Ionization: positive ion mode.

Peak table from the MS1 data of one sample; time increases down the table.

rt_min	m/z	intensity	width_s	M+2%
17.97	103.963	1.0e1	7	-
17.98	305.897	1.7e1	4	-
17.98	418.801	8.8e0	3	-
17.99	494.816	2.7e1	3	-
17.99	176.974	1.7e1	5	-
17.99	525.728	1.6e1	5	-
17.99	148.473	1.1e1	8	-
17.99	167.989	7.1e0	3	-
17.99	299.910	4.1e1	11	-
17.99	117.936	2.7e1	14	-
17.99	295.891	2.0e1	3	-
17.99	127.456	1.4e1	9	-
17.99	671.646	1.0e1	4	-
18.00	260.881	3.3e1	12	-
18.00	152.995	2.0e1	4	-
18.00	131.931	1.4e1	3	-
18.01	270.900	1.6e1	5	-
18.01	102.016	7.1e0	5	-
18.01	640.621	6.1e0	4	-
18.02	156.966	3.5e1	4	-
18.02	361.802	2.1e1	4	-
18.03	481.720	1.5e1	7	-
18.03	199.997	1.5e1	6	-
18.04	140.956	1.7e1	4	-
18.04	213.893	1.4e1	3	-
18.04	404.796	1.2e1	5	-
18.04	103.958	1.0e1	6	-
18.04	297.900	7.7e0	4	-
18.04	276.331	6.1e0	6	-
18.05	480.727	3.6e1	8	-
18.05	365.793	1.1e1	4	-
18.05	112.959	4.4e1	8	-
18.05	143.966	4.3e1	9	-
18.05	285.899	1.8e1	4	-
18.06	421.797	9.1e0	4	-
18.07	318.797	2.8e1	10	-
18.07	244.877	2.7e1	3	-
18.07	262.864	1.8e1	2	-
18.08	509.724	2.8e1	10	-
18.08	319.794	1.0e1	5	-
18.08	185.992	1.0e1	4	-
18.08	185.925	1.0e1	3	-
18.08	247.942	9.1e0	3	-
18.08	714.580	9.1e0	6	-
18.09	256.898	2.5e1	4	-
18.09	288.894	2.0e1	8	-
18.09	140.999	1.6e1	4	-
18.10	275.889	3.1e1	4	-
18.10	149.956	2.2e1	5	-
18.10	361.798	1.5e1	5	-
18.10	151.950	1.1e1	7	-
18.10	304.895	3.3e1	6	-
18.10	406.805	2.0e1	4	-
18.10	305.910	1.6e1	3	-
18.10	274.337	7.3e0	7	-
18.11	242.888	9.7e0	7	-
18.13	318.803	3.0e1	7	-
18.13	117.936	1.8e1	8	-
18.13	581.637	9.1e0	3	-
18.14	185.976	6.1e0	4	-
18.15	143.964	3.9e1	3	-
18.15	332.805	1.0e1	5	-
18.16	126.974	1.7e1	5	-
18.16	244.876	2.1e1	5	-
18.16	117.966	1.1e1	4	-
18.16	185.915	6.1e0	6	-
18.17	115.967	3.9e1	5	-
18.17	180.992	1.1e1	5	-
18.18	155.990	1.5e1	3	-
18.18	334.793	8.1e0	3	-
18.19	303.893	2.7e1	6	-
18.19	304.902	2.1e1	9	-
18.19	420.782	7.1e0	5	-
18.19	294.866	6.1e0	4	-
18.20	361.794	1.2e1	5	-
18.21	256.908	1.7e1	4	-
18.21	140.997	1.2e1	5	-
18.21	193.922	1.1e1	13	-
18.21	159.970	5.0e1	12	-
18.21	263.867	3.0e1	4	-
18.21	125.962	8.8e0	4	-
18.21	138.981	7.3e0	5	-
18.22	235.880	8.2e0	4	-
18.23	247.861	9.1e0	4	-
18.24	143.964	3.6e1	4	-
18.24	156.969	2.0e1	5	-
18.24	136.461	6.3e0	4	-
18.25	171.998	1.8e1	3	-
18.25	158.004	1.0e1	3	-
18.26	408.797	3.5e1	6	-
18.27	149.952	1.5e1	5	-
18.29	263.874	3.1e1	10	-
18.30	184.983	1.1e1	5	-
18.31	145.933	3.4e1	4	-
18.31	117.938	2.1e1	5	-
18.31	276.898	1.9e1	3	-
18.32	140.960	2.4e1	6	-
18.32	146.941	1.1e1	6	-
18.33	137.967	9.1e0	4	-
18.34	480.717	8.4e0	7	-
